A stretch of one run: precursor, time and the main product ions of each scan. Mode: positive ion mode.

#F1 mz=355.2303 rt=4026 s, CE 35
(337.0987 999)|(334.6790 22)|(331.7965 154)|(331.0803 175)|(327.3727 220)|(326.3796 526)|(325.1152 29)|(319.2082 23)|(313.9996 728)|(313.3296 348)|(309.1752 40)|(296.2536 22)|(266.9879 35)|(243.0898 35)|(239.2542 20)

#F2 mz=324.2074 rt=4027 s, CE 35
(307.1436 99)|(269.1403 459)|(268.1373 999)|(212.1360 28)

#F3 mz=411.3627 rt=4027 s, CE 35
(409.3698 87)|(394.1478 57)|(393.3936 999)|(392.7435 242)|(388.2729 218)|(383.4636 181)|(376.2692 35)|(375.2641 125)|(369.7641 79)|(367.2921 41)|(365.4456 90)|(364.3871 45)|(355.2374 63)|(353.2396 69)|(341.2418 45)|(331.3411 35)|(329.6505 38)|(323.6724 45)|(299.0826 63)|(276.1672 31)|(263.2284 38)|(239.2615 135)|(235.2787 42)|(222.9406 45)|(215.2680 66)|(207.2647 71)|(197.0976 31)|(187.2060 80)|(175.1451 107)|(173.2174 41)|(157.0673 73)|(128.1195 38)

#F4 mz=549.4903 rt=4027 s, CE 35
(539.7266 186)|(536.4910 268)|(535.7117 250)|(532.3972 770)|(531.4181 450)|(525.6700 251)|(521.3242 217)|(514.0048 133)|(507.9516 268)|(503.5206 951)|(493.0621 189)|(411.2410 217)|(407.2332 285)|(326.6823 350)|(323.1149 217)|(313.2202 999)|(310.2797 386)|(296.2691 167)|(276.9413 234)|(219.1822 369)|(178.0142 251)|(177.2085 200)

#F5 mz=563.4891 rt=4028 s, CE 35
(547.6397 317)|(545.7624 706)|(544.8427 539)|(528.7079 267)|(522.1025 999)|(517.2527 609)|(507.5864 756)|(501.4354 293)|(500.7579 514)|(478.5514 440)|(434.4702 366)|(416.9714 317)|(375.1263 218)|(371.3380 344)|(324.3698 440)|(312.9731 219)|(312.3146 735)|(255.1168 292)|(251.3111 440)

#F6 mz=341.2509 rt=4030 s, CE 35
(323.2500 999)|(313.3509 26)|(305.2274 26)|(299.7499 33)|(247.2960 53)|(149.1520 30)|(135.0384 40)|(121.0673 22)|(106.9453 20)

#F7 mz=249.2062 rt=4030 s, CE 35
(231.1232 199)|(220.9980 55)|(208.0001 91)|(203.1560 44)|(192.9210 93)|(189.1696 44)|(177.0601 36)|(175.0972 103)|(173.0774 999)|(137.0213 45)|(134.9531 29)|(121.0390 23)|(116.9193 253)|(114.9137 384)|(100.8928 67)

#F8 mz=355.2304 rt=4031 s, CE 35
(337.2466 761)|(332.4054 22)|(331.7771 114)|(330.9824 120)|(326.4054 535)|(319.1285 38)|(313.7996 999)|(269.3271 20)|(267.0852 59)

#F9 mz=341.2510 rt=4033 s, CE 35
(323.3271 999)|(312.3287 22)|(305.2073 22)|(247.2695 50)|(231.2306 23)|(147.0242 34)|(135.0703 24)|(109.0060 25)

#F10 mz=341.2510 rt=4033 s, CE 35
(325.3021 999)|(307.2938 24)|(247.2121 23)

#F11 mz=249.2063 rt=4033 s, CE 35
(232.1035 53)|(231.1425 214)|(193.1982 39)|(191.0966 22)|(179.2152 30)|(175.1315 88)|(172.9985 999)|(165.1411 21)|(117.0093 211)|(114.9386 301)|(100.8946 35)

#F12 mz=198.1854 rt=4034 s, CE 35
(181.1219 97)|(180.0308 242)|(163.1193 190)|(156.8676 153)|(156.1696 99)|(154.1375 59)|(152.1947 24)|(142.1058 87)|(138.9897 87)|(137.8856 65)|(134.9814 152)|(128.1231 165)|(124.9222 175)|(123.9962 49)|(122.9462 89)|(121.0223 495)|(113.9877 360)|(111.0213 294)|(110.0572 49)|(108.9840 94)|(106.9554 682)|(100.0085 328)|(97.0101 937)|(94.9800 427)|(92.9541 305)|(88.0038 21)|(85.8962 165)|(83.9995 68)|(82.8986 999)|(80.9300 421)|(78.8979 162)|(71.9707 107)|(71.0428 38)|(68.9279 446)|(66.9441 148)

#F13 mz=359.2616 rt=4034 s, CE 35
(352.7607 195)|(331.2581 266)|(328.3124 227)|(327.1186 384)|(323.2417 999)|(317.8946 926)|(314.1384 193)|(312.9928 72)|(304.1762 146)|(295.2523 157)|(285.2093 277)|(276.1550 495)|(274.7788 168)|(269.1559 193)|(254.8422 193)|(214.9504 120)|(191.2405 120)|(187.8433 108)|(169.9585 84)|(139.9831 108)|(137.1744 132)

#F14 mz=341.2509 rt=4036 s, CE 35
(323.2716 999)|(305.2347 44)|(299.3389 22)|(146.9894 21)|(135.1056 45)|(120.8733 34)|(109.0160 27)

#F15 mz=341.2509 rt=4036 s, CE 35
(325.3587 999)|(307.2679 39)

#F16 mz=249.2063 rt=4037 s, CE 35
(231.0830 308)|(208.1003 34)|(203.1903 27)|(191.2153 21)|(174.9850 131)|(173.0668 999)|(116.9211 123)|(114.8669 274)|(101.0529 72)

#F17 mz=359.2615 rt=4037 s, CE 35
(349.9784 87)|(342.9915 25)|(341.3551 999)|(323.3708 164)|(317.8519 54)|(313.2004 42)|(283.0084 28)|(251.2932 87)|(229.1091 39)|(105.9953 23)

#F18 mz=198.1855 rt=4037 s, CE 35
(189.9613 87)|(180.0534 515)|(163.1025 192)|(157.0371 44)|(142.1521 116)|(139.0608 107)|(136.9995 23)|(135.1233 122)|(128.0561 238)|(125.0677 269)|(120.9767 628)|(114.0020 308)|(112.0533 21)|(110.9243 281)|(109.9520 159)|(108.9924 169)|(107.0272 556)|(99.9924 402)|(99.0138 55)|(96.9783 978)|(95.8543 27)|(94.9753 519)|(93.0368 599)|(90.9172 37)|(86.0122 174)|(85.0509 62)|(83.8830 31)|(82.9916 999)|(80.9595 420)|(78.9478 242)|(71.9530 236)|(70.9662 134)|(68.9386 470)

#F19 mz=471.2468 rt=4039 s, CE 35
(453.4755 85)|(452.8497 36)|(447.5211 146)|(446.1297 29)|(440.4646 36)|(431.6537 41)|(430.2590 999)|(415.4434 24)|(411.3793 21)|(383.8385 56)|(358.6554 56)|(244.1942 29)|(233.9752 35)|(218.0022 566)|(176.8251 83)

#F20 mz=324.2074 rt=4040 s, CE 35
(268.1689 999)|(212.1963 31)

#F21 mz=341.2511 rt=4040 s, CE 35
(325.2272 999)|(307.3514 39)

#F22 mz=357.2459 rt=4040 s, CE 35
(341.2737 999)|(335.8495 30)|(323.3263 109)|(317.9859 137)|(316.8016 22)|(315.3680 60)|(312.9333 43)|(299.2744 21)|(278.7416 25)|(275.7208 21)|(255.2136 21)|(251.1723 39)|(247.2870 63)|(135.0999 21)

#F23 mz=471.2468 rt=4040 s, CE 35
(462.2177 143)|(454.4392 265)|(453.7238 309)|(448.8724 615)|(446.7054 122)|(431.2617 999)|(430.1920 381)|(426.1171 68)|(411.1403 82)|(410.2012 88)|(396.7790 116)|(371.1317 109)|(348.3682 82)|(328.2393 77)|(298.1537 89)|(218.9610 333)|(217.9853 593)

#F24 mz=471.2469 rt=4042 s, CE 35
(453.3521 131)|(447.7958 162)|(430.0369 999)|(425.0092 40)|(415.2479 44)|(373.2428 20)|(314.8868 23)|(260.2409 21)|(217.9889 308)|(177.1062 33)

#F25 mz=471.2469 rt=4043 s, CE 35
(462.9451 112)|(454.4347 518)|(453.4309 258)|(451.1961 190)|(448.2758 86)|(435.8589 199)|(431.1112 999)|(430.2196 759)|(429.0366 172)|(425.1872 104)|(406.1125 103)|(385.1668 129)|(384.4167 77)|(383.2759 95)|(376.0543 121)|(356.1219 95)|(288.1145 181)|(275.6990 77)|(249.9936 77)|(233.9267 122)|(219.0567 379)|(218.2001 353)|(211.0068 121)|(197.1992 112)|(169.0798 70)

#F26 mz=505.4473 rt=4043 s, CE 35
(490.4099 533)|(487.0398 999)|(481.5620 104)|(469.1962 157)|(463.6621 239)|(456.2050 177)|(447.1288 249)|(443.3944 135)|(408.7896 145)|(405.8538 125)|(389.1604 146)|(370.9843 457)|(337.3184 127)|(313.1230 748)|(254.9129 374)

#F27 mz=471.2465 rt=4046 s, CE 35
(453.4835 82)|(448.0926 192)|(447.4657 68)|(437.1022 21)|(435.2886 26)|(430.6891 34)|(430.0344 999)|(425.4296 81)|(400.8071 37)|(384.8333 22)|(384.1638 48)|(348.0255 32)|(217.9779 519)|(176.9910 49)

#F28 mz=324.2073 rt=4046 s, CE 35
(268.1489 999)|(212.0524 29)

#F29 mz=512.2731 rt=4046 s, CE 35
(503.0173 206)|(495.2158 250)|(494.2523 999)|(493.5250 177)|(492.3780 147)|(480.6786 118)|(468.3445 221)|(412.8231 265)|(396.2692 325)|(176.0273 177)

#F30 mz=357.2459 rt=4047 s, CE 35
(347.8606 37)|(338.7719 999)|(334.0688 51)|(333.1274 32)|(328.3534 35)|(321.3124 175)|(315.9460 176)|(315.1397 162)|(312.8409 24)|(311.1573 51)|(303.2611 31)|(297.3463 30)|(263.2208 32)|(245.2953 122)|(242.9559 29)|(240.2057 29)|(211.0367 29)|(209.0046 29)|(207.1177 33)|(150.9659 26)

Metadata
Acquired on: LTQ-FT (Thermo Fisher Scientific)
Sample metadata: blank or medium control
Data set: LC-MS analysis of parsley
